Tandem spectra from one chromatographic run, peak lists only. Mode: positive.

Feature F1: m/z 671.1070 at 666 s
strong (>30%): 326.761 498.955 584.382 585.065
medium (5-30%): 240.901 412.154 412.887 576.695
weak (<5%): 155.199 497.187

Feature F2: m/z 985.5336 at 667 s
strong (>30%): 985.529
medium (5-30%): 555.346 641.316 727.318 813.377 899.534 900.555
weak (<5%): 233.287 383.252 469.343 470.219 556.366 557.347 642.410 643.357 728.370 729.393 814.357 815.511 901.458 983.593

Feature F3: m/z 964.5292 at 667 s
strong (>30%): 241.082 327.037 345.221 412.872 431.123 498.936 517.157 585.025 603.260 671.051 689.232 757.078 947.194
medium (5-30%): 584.209 586.096 604.347 672.057 758.173 775.304 843.048 861.245 928.951

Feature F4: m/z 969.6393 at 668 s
strong (>30%): 539.279 625.369 711.422 712.345 797.454 798.572 883.448 884.570
medium (5-30%): 328.067 367.320 453.255 499.948 540.302 585.640 586.965 626.387 674.010 759.097 760.027 845.983 885.514 950.042

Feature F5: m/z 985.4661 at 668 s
strong (>30%): 985.477
medium (5-30%): 555.319 641.318 727.401 728.428 813.434 814.458 899.410 900.383
weak (<5%): 383.231 469.170 556.314 557.260 642.386 643.382 729.406 815.435 901.464 967.677 983.657

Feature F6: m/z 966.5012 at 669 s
strong (>30%): 240.894 326.891 345.279 412.921 431.237 499.031 517.213 585.009 603.159 670.959 672.064 689.226 757.103 843.122 947.287
medium (5-30%): 498.248 586.096 604.173 758.111 775.203 861.275 948.252

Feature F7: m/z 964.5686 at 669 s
strong (>30%): 240.975 326.937 345.159 412.948 431.167 498.887 517.219 585.145 603.234 671.130 689.225 757.096 842.947 947.245
medium (5-30%): 412.206 500.006 670.450 672.137 758.192 775.220 861.170 928.938

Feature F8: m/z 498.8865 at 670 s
strong (>30%): 241.162 327.022 413.093
medium (5-30%): 407.436 411.676
weak (<5%): 155.068 413.748

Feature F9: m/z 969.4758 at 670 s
strong (>30%): 539.319 625.414 711.365 797.479 883.406 884.483
medium (5-30%): 281.201 367.102 413.063 453.327 500.223 540.458 586.065 626.415 673.090 674.114 712.436 759.187 760.049 798.423 845.913 950.262

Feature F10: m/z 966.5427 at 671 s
strong (>30%): 240.937 327.003 345.195 412.952 431.137 498.965 517.099 584.907 603.201 670.992 672.101 689.247 757.165 843.046 947.161
medium (5-30%): 500.047 586.044 604.234 758.124 775.268 861.199 948.230

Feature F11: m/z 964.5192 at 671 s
strong (>30%): 240.895 326.942 345.210 412.905 431.173 498.890 517.174 585.018 603.182 670.937 689.165 756.978 842.899 861.286 947.191
medium (5-30%): 412.102 413.969 586.016 671.997 758.081 775.245 948.311

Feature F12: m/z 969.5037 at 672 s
strong (>30%): 539.282 625.397 711.419 712.460 797.461 883.432 884.482
medium (5-30%): 328.116 329.161 367.296 453.333 501.003 540.276 587.173 626.356 672.016 674.085 760.127 798.561 846.325 885.563 950.316

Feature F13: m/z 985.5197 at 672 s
strong (>30%): 555.292 641.382 727.399 728.447 813.351 814.506 899.464 900.464
medium (5-30%): 469.245 556.292 642.343 643.345 729.351 815.518 901.566 983.755
weak (<5%): 470.310 557.282 966.443

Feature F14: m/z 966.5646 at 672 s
strong (>30%): 241.000 326.994 345.199 412.897 431.275 499.030 517.208 584.458 585.125 603.204 671.081 672.101 689.174 757.069 843.096 947.274 948.280
medium (5-30%): 499.991 586.119 670.415 775.267 861.267

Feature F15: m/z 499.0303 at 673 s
strong (>30%): 241.090 327.006
medium (5-30%): 155.154 412.099 413.048 431.321 481.047
weak (<5%): 410.731

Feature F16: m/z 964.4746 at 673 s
strong (>30%): 240.978 326.983 345.145 412.960 431.130 498.938 517.172 584.990 603.204 670.964 689.259 756.718 757.348 843.123 947.173
medium (5-30%): 498.199 518.297 584.345 586.085 671.993 775.268 861.212

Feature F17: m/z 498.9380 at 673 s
strong (>30%): 241.062 326.902 412.992
medium (5-30%): 325.879

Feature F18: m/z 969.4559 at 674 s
strong (>30%): 969.447
medium (5-30%): 539.384 625.402 626.391 711.470 712.464 797.373 798.490 883.406 884.494
weak (<5%): 367.225 414.022 453.184 499.302 540.390 586.002 587.219 672.149 673.102 674.056 760.022 950.186

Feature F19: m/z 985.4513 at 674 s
strong (>30%): 555.339 641.321 727.339 813.380 814.408 899.552 900.449
medium (5-30%): 469.249 556.441 642.367 643.365 728.377 729.454 815.484 901.533 983.796
weak (<5%): 383.317 470.328 967.584 982.956

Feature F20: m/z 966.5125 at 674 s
strong (>30%): 240.912 326.912 412.845 431.182 498.856 517.195 585.018 603.252 670.571 671.220 672.080 689.211 757.134 843.024 861.237 947.298 948.204
medium (5-30%): 345.125 499.900 604.286 758.120 775.165

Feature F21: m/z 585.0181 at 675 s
strong (>30%): 327.046 412.925 498.416 499.077
medium (5-30%): 240.777 411.651
weak (<5%): 371.123 431.463

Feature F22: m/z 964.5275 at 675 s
strong (>30%): 240.877 326.989 345.234 412.831 431.185 499.023 517.158 585.024 603.189 670.930 689.170 757.063 843.183 861.347 947.134
medium (5-30%): 498.159 584.260 586.029 672.030 756.383 757.965 775.288

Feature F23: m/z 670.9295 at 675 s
strong (>30%): 498.668 585.109
medium (5-30%): 240.877 326.716 496.338 499.424 535.261
weak (<5%): 154.981 327.379 431.372 495.303 583.883

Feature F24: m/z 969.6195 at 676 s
strong (>30%): 539.400 625.401 711.430 797.419 883.447 884.455
medium (5-30%): 327.011 367.208 453.282 499.967 540.371 587.078 626.422 672.858 673.925 712.464 760.153 798.391 846.043 885.439 949.611 950.286

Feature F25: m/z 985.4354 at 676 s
strong (>30%): 555.266 641.352 727.441 813.360 814.474 899.451 900.481
medium (5-30%): 469.268 556.302 642.349 643.268 728.394 729.410 815.598 901.528 965.753
weak (<5%): 233.163 383.239 966.988 967.830 982.868 983.739

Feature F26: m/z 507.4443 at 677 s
strong (>30%): 133.061 177.210 283.275 313.264 357.250
medium (5-30%): 221.126 265.305 284.260 314.338 358.295 463.404
weak (<5%): 134.175 178.162 225.148 239.154 464.509

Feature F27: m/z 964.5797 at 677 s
strong (>30%): 240.872 326.966 345.222 412.996 431.196 499.007 517.206 584.963 603.187 670.942 689.261 757.022 843.041 947.182
medium (5-30%): 586.136 604.240 672.167 758.109 775.253 861.246 929.149 948.425

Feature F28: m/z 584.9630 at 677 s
strong (>30%): 327.019 412.470 413.148 498.855
medium (5-30%): 449.231
weak (<5%): 497.481

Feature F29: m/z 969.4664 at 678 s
strong (>30%): 539.355 625.334 711.351 797.575 883.492 884.472
medium (5-30%): 367.264 453.324 500.035 540.437 587.992 606.165 626.360 672.052 673.065 674.092 712.338 759.870 798.564 845.810 864.392 950.280

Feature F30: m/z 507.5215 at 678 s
strong (>30%): 133.095 177.218 283.223 313.288
medium (5-30%): 221.156 265.217 269.280 284.293 314.375 357.304 358.416 419.478 463.420
weak (<5%): 111.115 195.161 225.169 239.232 464.438

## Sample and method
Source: Natrarchaeobius chitinivorans
Mass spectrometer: LTQ XL
This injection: setting: hypersaline lake isolate; material: archaeal biomass lipid extract
Project: Lipidome of archaea From Hypersaline Lakes2
